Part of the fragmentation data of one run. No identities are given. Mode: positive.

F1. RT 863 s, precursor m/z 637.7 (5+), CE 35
# Ion m/z	I(rel)
769.0	999
764.3	97
757.4	35
754.7	31
765.2	30

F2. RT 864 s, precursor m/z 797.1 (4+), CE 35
# Ion m/z	I(rel)
1024.8	999
1025.5	336
1018.7	139
1005.8	128
1019.4	90
999.5	80
1000.3	77
1012.7	74
962.7	69
1024.1	53
1008.7	52
1013.6	49
1007.8	38
785.6	35

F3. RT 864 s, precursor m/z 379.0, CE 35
# Ion m/z	I(rel)
311.0	999
310.1	386

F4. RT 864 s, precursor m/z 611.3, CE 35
# Ion m/z	I(rel)
450.1	999
399.2	824
449.1	746
398.2	719
579.1	481
397.1	421
448.2	231
367.2	147
438.2	139
196.1	110
195.1	105
370.3	89
366.3	88
436.4	87

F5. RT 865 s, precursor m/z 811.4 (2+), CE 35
# Ion m/z	I(rel)
736.7	999
680.4	584
737.5	309
788.5	253
1165.5	163
722.8	137
666.5	130
793.7	90
1164.5	71
1222.5	67
1066.4	57
995.5	56
728.2	55
723.5	53

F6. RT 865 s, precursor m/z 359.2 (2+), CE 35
# Ion m/z	I(rel)
336.2	999
536.1	262
165.2	147
492.2	83
350.5	66
537.2	41
246.7	28

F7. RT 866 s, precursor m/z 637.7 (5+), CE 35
# Ion m/z	I(rel)
768.9	999
764.5	142
757.2	47
754.5	43
760.2	34
756.3	32
750.2	30

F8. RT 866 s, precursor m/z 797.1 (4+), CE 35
# Ion m/z	I(rel)
1025.1	999
1024.3	283
1018.7	178
1005.8	148
1008.0	114
1019.5	100
999.7	78
1025.8	75
785.7	70
963.2	60
956.9	53
1000.5	50
962.5	47
784.5	37

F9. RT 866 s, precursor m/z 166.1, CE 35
# Ion m/z	I(rel)
120.2	999
149.2	43

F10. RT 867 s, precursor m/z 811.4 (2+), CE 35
# Ion m/z	I(rel)
736.8	999
680.2	580
737.5	312
788.6	207
1165.5	207
666.2	172
681.0	170
722.9	155
793.5	137
1164.6	118
1222.4	95
1066.5	73
1065.7	55
995.4	44

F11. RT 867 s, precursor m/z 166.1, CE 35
# Ion m/z	I(rel)
120.2	999
149.0	56

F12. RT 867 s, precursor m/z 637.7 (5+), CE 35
# Ion m/z	I(rel)
769.0	999
764.6	99
754.7	22
757.3	21
750.1	21

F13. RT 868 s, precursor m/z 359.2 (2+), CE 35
# Ion m/z	I(rel)
336.3	999
536.1	246
165.1	150
492.2	72
350.5	53
344.1	45
537.2	43
246.7	21

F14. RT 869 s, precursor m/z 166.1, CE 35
# Ion m/z	I(rel)
120.2	999
149.1	46

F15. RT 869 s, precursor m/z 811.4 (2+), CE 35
# Ion m/z	I(rel)
736.9	999
680.5	454
788.6	144
1165.5	124
722.8	102
666.2	100
679.8	89
1164.6	67
793.6	66
1066.5	64
1222.6	52
1166.6	43
1065.6	38
667.0	35

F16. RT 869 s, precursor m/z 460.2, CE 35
# Ion m/z	I(rel)
313.1	999
331.2	96

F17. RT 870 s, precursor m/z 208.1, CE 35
# Ion m/z	I(rel)
190.1	999
167.0	877
152.3	817
151.2	674
134.2	474
149.1	437
185.1	343
162.2	267
146.2	242
138.2	227
180.3	186
165.7	163
89.4	155
199.0	134

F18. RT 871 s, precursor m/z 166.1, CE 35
# Ion m/z	I(rel)
120.2	999
149.2	48

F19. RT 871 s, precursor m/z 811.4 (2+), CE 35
# Ion m/z	I(rel)
736.7	999
680.2	598
737.6	280
788.4	226
1165.5	202
723.0	191
666.4	159
680.9	129
1222.5	93
794.0	92
1164.5	84
728.1	76
793.2	69
1066.4	63

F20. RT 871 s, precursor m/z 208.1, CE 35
# Ion m/z	I(rel)
190.2	999
152.2	636
134.2	588
167.0	543
151.2	450
133.1	346
138.2	337
146.2	326
89.3	242
166.1	217
180.2	160
162.2	138
185.2	124
90.2	100

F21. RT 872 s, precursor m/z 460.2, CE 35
# Ion m/z	I(rel)
313.1	999
331.1	101

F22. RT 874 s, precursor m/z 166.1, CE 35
# Ion m/z	I(rel)
120.2	999
149.1	44

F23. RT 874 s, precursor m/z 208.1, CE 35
# Ion m/z	I(rel)
152.3	999
190.1	842
167.1	707
151.2	456
146.2	412
134.2	391
138.2	331
185.2	307
133.2	304
166.2	217
90.3	215
162.1	202
89.2	177
187.9	141

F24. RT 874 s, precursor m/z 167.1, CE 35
# Ion m/z	I(rel)
121.2	999
120.3	320
150.1	52

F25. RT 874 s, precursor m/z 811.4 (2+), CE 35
# Ion m/z	I(rel)
736.8	999
680.2	490
737.4	261
680.9	190
788.3	182
1165.5	172
722.9	171
666.3	170
793.6	95
789.1	79
1164.5	79
1066.5	73
1222.5	70
728.1	49

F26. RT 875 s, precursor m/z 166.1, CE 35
# Ion m/z	I(rel)
120.2	999
149.1	48

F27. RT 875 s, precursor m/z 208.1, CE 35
# Ion m/z	I(rel)
167.1	999
190.2	984
152.2	756
134.3	447
151.2	415
138.2	389
165.9	371
146.2	359
149.1	358
184.9	329
187.3	325
89.2	279
180.2	224
133.2	208

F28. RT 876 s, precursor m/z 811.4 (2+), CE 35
# Ion m/z	I(rel)
736.9	999
680.2	436
788.5	157
1165.5	146
681.0	113
666.3	102
722.8	96
793.5	77
1164.4	67
1222.6	58
728.0	53
1066.5	49
1166.6	45
737.9	45

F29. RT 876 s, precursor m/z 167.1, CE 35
# Ion m/z	I(rel)
121.2	999
120.3	237
150.1	44

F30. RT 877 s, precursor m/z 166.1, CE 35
# Ion m/z	I(rel)
120.2	999
149.2	37

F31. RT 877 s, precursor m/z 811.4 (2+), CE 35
# Ion m/z	I(rel)
736.9	999
680.3	549
788.5	188
1165.5	170
666.6	112
722.7	103
1222.5	82
1066.4	76
1164.5	73
793.9	54
723.5	46
793.2	41
1065.4	38
1166.5	35

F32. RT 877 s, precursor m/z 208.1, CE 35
# Ion m/z	I(rel)
190.1	999
167.1	802
152.3	712
151.2	624
162.3	399
138.3	390
146.2	361
134.1	349
166.4	332
133.3	318
187.0	278
180.1	221
198.6	198
185.1	188

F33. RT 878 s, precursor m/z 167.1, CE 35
# Ion m/z	I(rel)
121.2	999
120.3	271
150.2	49

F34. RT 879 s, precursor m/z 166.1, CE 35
# Ion m/z	I(rel)
120.2	999
149.2	44

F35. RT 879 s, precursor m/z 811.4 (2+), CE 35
# Ion m/z	I(rel)
736.9	999
680.4	426
1165.5	165
722.8	122
788.3	113
793.5	106
666.2	97
679.8	90
1222.5	70
789.0	70
1164.6	68
723.5	64
1066.5	61
728.1	60

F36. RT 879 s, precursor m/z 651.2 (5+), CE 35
# Ion m/z	I(rel)
899.0	999
637.0	583
638.8	355
633.4	264
630.1	229
900.0	198
279.8	191
642.2	190
624.7	189
770.3	177
893.1	172
640.7	156
635.2	148
796.0	147

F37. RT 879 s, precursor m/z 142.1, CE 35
# Ion m/z	I(rel)
121.7	999
130.5	209
124.3	127
114.2	120
98.2	116
125.3	57
100.4	48
60.3	31
133.1	24
70.1	23

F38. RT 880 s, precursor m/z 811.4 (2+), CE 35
# Ion m/z	I(rel)
736.8	999
680.4	664
737.5	293
788.6	217
723.0	172
666.3	169
1165.6	168
793.7	152
1164.6	97
1222.5	92
728.1	75
1066.5	73
1223.6	55
995.4	48

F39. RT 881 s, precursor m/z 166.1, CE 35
# Ion m/z	I(rel)
120.2	999
149.1	50

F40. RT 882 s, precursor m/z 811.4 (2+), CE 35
# Ion m/z	I(rel)
736.9	999
680.5	458
1165.5	167
736.3	162
788.3	160
722.7	136
679.8	126
666.2	104
789.0	79
793.5	73
1164.5	69
1222.5	66
1066.4	65
666.9	65

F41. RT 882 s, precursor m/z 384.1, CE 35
# Ion m/z	I(rel)
252.1	999

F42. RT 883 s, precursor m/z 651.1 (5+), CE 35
# Ion m/z	I(rel)
637.3	999
899.6	845
898.8	740
633.7	644
639.0	591
635.5	460
629.8	403
642.5	400
279.7	350
784.5	336
777.4	312
625.9	295
621.6	286
788.4	261

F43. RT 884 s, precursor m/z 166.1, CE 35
# Ion m/z	I(rel)
120.2	999
149.2	49

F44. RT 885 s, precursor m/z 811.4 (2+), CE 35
# Ion m/z	I(rel)
736.9	999
680.3	577
788.5	174
666.2	139
1165.6	130
722.8	125
794.0	75
666.9	57
1164.6	55
1065.6	53
1222.6	51
723.4	50
1066.6	48
727.9	46

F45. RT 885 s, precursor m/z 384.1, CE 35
# Ion m/z	I(rel)
252.1	999

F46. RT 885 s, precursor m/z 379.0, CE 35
# Ion m/z	I(rel)
311.0	999
310.0	331

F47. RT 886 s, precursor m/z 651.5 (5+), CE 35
# Ion m/z	I(rel)
633.6	999
899.4	964
898.7	804
638.7	679
637.4	671
642.2	635
749.6	525
629.8	437
639.6	431
791.7	343
769.4	341
756.2	337
757.0	334
624.5	305

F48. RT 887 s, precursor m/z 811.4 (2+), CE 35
# Ion m/z	I(rel)
736.8	999
680.4	720
737.5	322
788.5	209
1165.5	193
723.0	184
666.2	132
793.8	94
1164.6	90
1066.4	83
1222.6	74
1166.6	73
728.1	69
666.9	46

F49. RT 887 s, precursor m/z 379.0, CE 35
# Ion m/z	I(rel)
311.0	999
310.2	495

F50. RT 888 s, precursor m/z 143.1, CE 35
# Ion m/z	I(rel)
125.1	999
102.1	160
122.1	76
122.8	43
97.3	39
115.3	39

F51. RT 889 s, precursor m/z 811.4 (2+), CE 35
# Ion m/z	I(rel)
736.7	999
680.2	501
737.4	437
788.5	287
1165.5	206
722.8	200
680.9	190
666.2	187
793.5	119
1164.4	111
1222.5	86
1066.5	85
1166.5	53
666.8	50

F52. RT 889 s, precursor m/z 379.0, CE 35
# Ion m/z	I(rel)
311.0	999
310.0	430

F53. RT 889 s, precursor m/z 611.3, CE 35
# Ion m/z	I(rel)
450.3	999
449.3	776
399.3	763
398.3	696
579.2	488
397.2	361
448.2	206
195.1	141
438.1	136
367.3	132
437.1	123
369.2	105
366.2	104
196.2	89

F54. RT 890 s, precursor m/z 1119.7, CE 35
# Ion m/z	I(rel)
821.1	999
1101.9	899
905.4	792
1050.9	705
1013.9	352

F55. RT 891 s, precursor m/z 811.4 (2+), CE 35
# Ion m/z	I(rel)
736.7	999
680.2	605
737.5	314
788.5	235
666.4	219
723.0	206
680.9	183
1165.5	175
793.6	110
1164.4	86
1222.4	83
1066.4	75
728.0	65
1166.5	50

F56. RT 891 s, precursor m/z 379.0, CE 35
# Ion m/z	I(rel)
311.0	999
310.0	320

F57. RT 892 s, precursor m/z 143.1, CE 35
# Ion m/z	I(rel)
125.2	999
102.1	199
122.5	96
97.3	48
115.3	36
131.4	32
71.3	28

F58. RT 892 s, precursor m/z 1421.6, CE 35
# Ion m/z	I(rel)
1089.9	999
1077.4	925
977.9	734
1189.9	697
978.6	424
1307.5	406
766.1	365
1290.0	347
1191.0	128
1078.1	102

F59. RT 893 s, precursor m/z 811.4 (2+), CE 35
# Ion m/z	I(rel)
737.1	999
680.5	489
788.5	162
1165.5	145
666.2	131
722.8	113
679.8	93
736.3	81
1222.5	80
793.7	77
1066.4	73
666.9	69
1164.4	61
1166.5	54

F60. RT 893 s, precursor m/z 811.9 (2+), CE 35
# Ion m/z	I(rel)
737.5	999
736.8	554
681.0	532
680.1	365
788.8	214
1166.5	208
666.9	137
1165.5	130
723.4	109
1223.5	103
666.1	87
728.1	81
1066.6	77
1222.5	76

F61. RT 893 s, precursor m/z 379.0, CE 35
# Ion m/z	I(rel)
311.0	999
310.0	292

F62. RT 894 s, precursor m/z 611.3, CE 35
# Ion m/z	I(rel)
450.2	999
399.2	955
449.2	725
398.2	653
397.1	443
579.3	390
448.4	252
438.1	154
367.2	134
366.2	125
370.2	92
195.1	90
578.4	86
196.1	83

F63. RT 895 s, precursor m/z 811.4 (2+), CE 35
# Ion m/z	I(rel)
736.8	999
680.2	555
737.4	271
722.9	182
788.3	175
681.0	163
1165.4	150
666.5	149
793.5	120
1164.5	120
1222.6	97
789.0	88
1066.5	80
665.8	69

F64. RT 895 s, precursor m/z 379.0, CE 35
# Ion m/z	I(rel)
310.9	999
310.0	313

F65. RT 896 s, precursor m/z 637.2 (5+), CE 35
# Ion m/z	I(rel)
875.8	999
875.0	715
624.9	398
279.8	292
622.8	290
770.9	260
621.3	250
869.7	248
627.8	243
615.5	231
616.9	218
739.0	190
626.5	185
628.5	182

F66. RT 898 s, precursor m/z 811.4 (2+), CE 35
# Ion m/z	I(rel)
736.7	999
680.4	676
737.5	371
788.5	256
1165.4	199
666.4	191
722.8	162
1164.5	114
794.1	95
1222.5	92
1166.5	86
1066.5	75
727.9	52
793.2	51

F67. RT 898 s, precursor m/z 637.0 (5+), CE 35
# Ion m/z	I(rel)
875.1	999
876.0	775
624.9	656
628.3	501
621.4	454
766.5	387
622.5	366
771.2	302
279.8	296
619.6	263
623.2	260
738.5	259
869.9	258
624.3	254

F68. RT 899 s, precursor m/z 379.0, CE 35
# Ion m/z	I(rel)
311.0	999
310.0	300

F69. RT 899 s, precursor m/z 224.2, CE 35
# Ion m/z	I(rel)
207.2	999
183.0	846
178.1	350
121.2	302
206.3	265
196.2	170
165.2	167
164.5	122
189.1	99
137.9	96
93.4	92
204.3	89
200.6	80
150.3	69

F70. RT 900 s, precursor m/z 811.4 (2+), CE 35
# Ion m/z	I(rel)
736.8	999
680.3	609
737.5	267
1165.4	178
722.9	169
788.3	160
666.2	113
793.7	107
1066.4	92
1222.5	81
1164.5	80
728.1	56
788.9	52
1065.4	51

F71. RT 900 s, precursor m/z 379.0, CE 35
# Ion m/z	I(rel)
311.0	999
310.0	317

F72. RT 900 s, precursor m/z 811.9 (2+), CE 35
# Ion m/z	I(rel)
737.5	999
680.7	574
736.8	460
788.8	234
1166.5	158
723.4	141
679.9	140
666.8	119
1165.5	118
681.4	112
794.5	78
789.5	71
1223.5	68
1067.4	67

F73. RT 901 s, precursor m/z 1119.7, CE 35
# Ion m/z	I(rel)
1061.8	999
1076.5	863

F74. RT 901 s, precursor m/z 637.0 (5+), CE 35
# Ion m/z	I(rel)
875.2	999
876.0	798
624.6	758
613.3	464
628.1	370
771.3	322
621.0	318
869.3	270
933.1	256
738.7	254
759.6	253
626.3	240
616.6	217
279.9	216

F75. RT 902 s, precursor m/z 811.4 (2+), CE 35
# Ion m/z	I(rel)
736.7	999
680.6	486
737.4	436
679.9	194
1165.5	176
788.4	172
723.2	160
666.4	144
1164.6	102
793.6	100
1066.5	99
789.1	97
1222.5	76
1166.5	59

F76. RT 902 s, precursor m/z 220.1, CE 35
# Ion m/z	I(rel)
202.1	999
90.3	362
184.2	261
174.2	43
116.2	38
72.2	21

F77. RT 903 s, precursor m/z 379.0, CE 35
# Ion m/z	I(rel)
311.0	999
310.1	406

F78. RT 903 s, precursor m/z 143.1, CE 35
# Ion m/z	I(rel)
125.1	999
102.1	170
122.8	75
131.3	45
134.2	44
97.2	43
122.2	40
108.6	36
115.1	33
133.6	25
69.3	22
71.1	21

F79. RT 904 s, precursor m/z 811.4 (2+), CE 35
# Ion m/z	I(rel)
737.1	999
680.2	433
788.5	207
1165.6	148
736.3	121
722.8	111
681.0	105
793.6	101
666.5	101
1164.6	87
1066.5	70
1166.6	65
1222.5	59
1221.7	38

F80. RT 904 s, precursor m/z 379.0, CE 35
# Ion m/z	I(rel)
310.9	999
310.1	435

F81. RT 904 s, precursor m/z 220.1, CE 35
# Ion m/z	I(rel)
202.2	999
90.2	392
184.2	282
174.3	54
116.2	51

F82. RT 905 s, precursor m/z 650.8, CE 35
# Ion m/z	I(rel)
628.2	999
638.5	926
618.7	756
621.2	471
615.0	414
590.2	404
599.7	324
626.0	259
402.3	192
633.9	172
630.8	155
631.7	152
545.1	150
575.2	143

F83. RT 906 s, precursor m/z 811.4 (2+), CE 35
# Ion m/z	I(rel)
736.7	999
680.2	615
737.4	381
788.5	234
1165.5	183
681.0	181
722.8	179
666.6	173
793.6	128
1066.5	99
1222.5	76
1166.5	72
1164.4	69
728.1	62

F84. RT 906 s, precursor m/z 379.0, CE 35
# Ion m/z	I(rel)
311.0	999
310.0	309

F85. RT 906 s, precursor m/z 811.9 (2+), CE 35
# Ion m/z	I(rel)
737.6	999
736.9	671
680.9	590
788.8	306
680.1	241
723.1	180
1166.5	163
666.8	135
1165.5	130
794.5	91
1067.4	77
666.1	77
793.7	77
1223.6	76

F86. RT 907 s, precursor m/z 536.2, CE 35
# Ion m/z	I(rel)
385.7	999
517.7	623
477.2	550
527.2	543
328.6	511
512.6	499
468.0	376
502.6	332
443.4	331
310.3	328
516.2	321
400.2	290
423.9	272
490.6	269

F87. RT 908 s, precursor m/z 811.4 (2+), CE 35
# Ion m/z	I(rel)
736.7	999
680.3	634
737.5	310
788.4	278
1165.5	156
666.5	142
1164.6	139
722.7	130
793.6	93
1222.5	86
1066.6	66
1166.5	59
728.0	45
665.7	41

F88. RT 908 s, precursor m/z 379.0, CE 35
# Ion m/z	I(rel)
310.9	999
310.0	318

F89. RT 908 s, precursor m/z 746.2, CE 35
# Ion m/z	I(rel)
261.0	999
686.1	234
451.0	161
719.9	151
680.9	144
656.7	128
406.7	127
414.8	120
287.2	116
370.9	111
710.7	92
574.9	84
570.6	78
729.0	73

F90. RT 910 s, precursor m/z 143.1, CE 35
# Ion m/z	I(rel)
125.1	999
102.3	130
122.6	97
97.3	31
134.1	28
115.2	26
101.7	21

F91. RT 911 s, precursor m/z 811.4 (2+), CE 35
# Ion m/z	I(rel)
737.0	999
680.3	577
788.5	210
736.3	187
1165.6	175
666.2	132
793.6	121
722.7	99
1164.5	97
1222.5	67
1166.6	56
1066.4	53
723.5	43
1065.5	42

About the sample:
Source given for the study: Spinacia oleracea
MS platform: LTQ-FT (Thermo Fisher Scientific)
Sample: tissue: leaf; organism: Spinacia oleracea; cultivar: Kurohaminstarland
Study: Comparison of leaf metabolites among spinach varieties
